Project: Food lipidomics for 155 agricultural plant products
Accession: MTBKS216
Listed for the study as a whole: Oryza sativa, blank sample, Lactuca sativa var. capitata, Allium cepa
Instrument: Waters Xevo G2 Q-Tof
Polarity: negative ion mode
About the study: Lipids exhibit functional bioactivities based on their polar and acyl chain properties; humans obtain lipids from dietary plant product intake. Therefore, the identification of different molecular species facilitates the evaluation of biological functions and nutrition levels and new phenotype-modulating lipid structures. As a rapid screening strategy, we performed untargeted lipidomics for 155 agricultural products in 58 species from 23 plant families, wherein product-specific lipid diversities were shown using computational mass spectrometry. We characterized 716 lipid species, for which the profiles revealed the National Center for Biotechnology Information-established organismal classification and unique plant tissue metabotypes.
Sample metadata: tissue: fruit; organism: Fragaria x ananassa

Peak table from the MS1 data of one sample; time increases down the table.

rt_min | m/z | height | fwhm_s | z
8.76 | 187.941 | 1.3e2 | 2 | -
8.77 | 146.033 | 3.1e2 | 1 | -
8.77 | 324.714 | 2.1e2 | 2 | -
8.77 | 286.759 | 9.3e1 | 3 | -
8.77 | 121.040 | 2.3e2 | 2 | -
8.77 | 695.470 | 5.0e2 | 1 | -
8.77 | 322.712 | 1.8e2 | 3 | -
8.78 | 102.934 | 8.6e1 | 2 | -
8.78 | 122.035 | 2.1e2 | 2 | -
8.79 | 144.882 | 4.7e2 | 3 | -
8.79 | 300.204 | 2.0e2 | 1 | -
8.79 | 318.717 | 1.0e2 | 2 | -
8.79 | 695.455 | 4.2e2 | 1 | -
8.79 | 139.005 | 1.6e2 | 3 | -
8.80 | 110.040 | 2.0e2 | 1 | -
8.81 | 171.067 | 1.5e2 | 4 | -
8.81 | 669.439 | 2.9e2 | 2 | -
8.82 | 109.043 | 4.7e2 | 2 | -
8.82 | 157.935 | 2.6e2 | 1 | -
8.82 | 160.054 | 9.7e1 | 3 | -
8.82 | 136.050 | 2.6e2 | 4 | -
8.82 | 144.055 | 1.5e2 | 1 | -
8.82 | 319.229 | 2.5e2 | 3 | -
8.82 | 137.012 | 1.6e2 | 2 | -
8.83 | 131.035 | 2.0e2 | 2 | -
8.83 | 293.177 | 1.9e2 | 1 | -
8.84 | 142.884 | 2.9e2 | 2 | -
8.84 | 107.025 | 2.3e2 | 1 | -
8.84 | 199.806 | 3.5e2 | 2 | -
8.84 | 221.843 | 2.9e2 | 6 | -
8.84 | 120.059 | 1.6e2 | 1 | -
8.84 | 139.010 | 1.2e2 | 2 | -
8.85 | 150.067 | 2.2e2 | 2 | -
8.85 | 162.892 | 1.5e2 | 3 | -
8.85 | 669.451 | 3.5e2 | 3 | -
8.87 | 195.812 | 3.2e2 | 3 | -
8.87 | 322.707 | 2.1e2 | 2 | -
8.87 | 146.879 | 2.6e2 | 1 | -
8.88 | 159.972 | 2.4e2 | 2 | -
8.88 | 320.717 | 4.2e2 | 2 | -
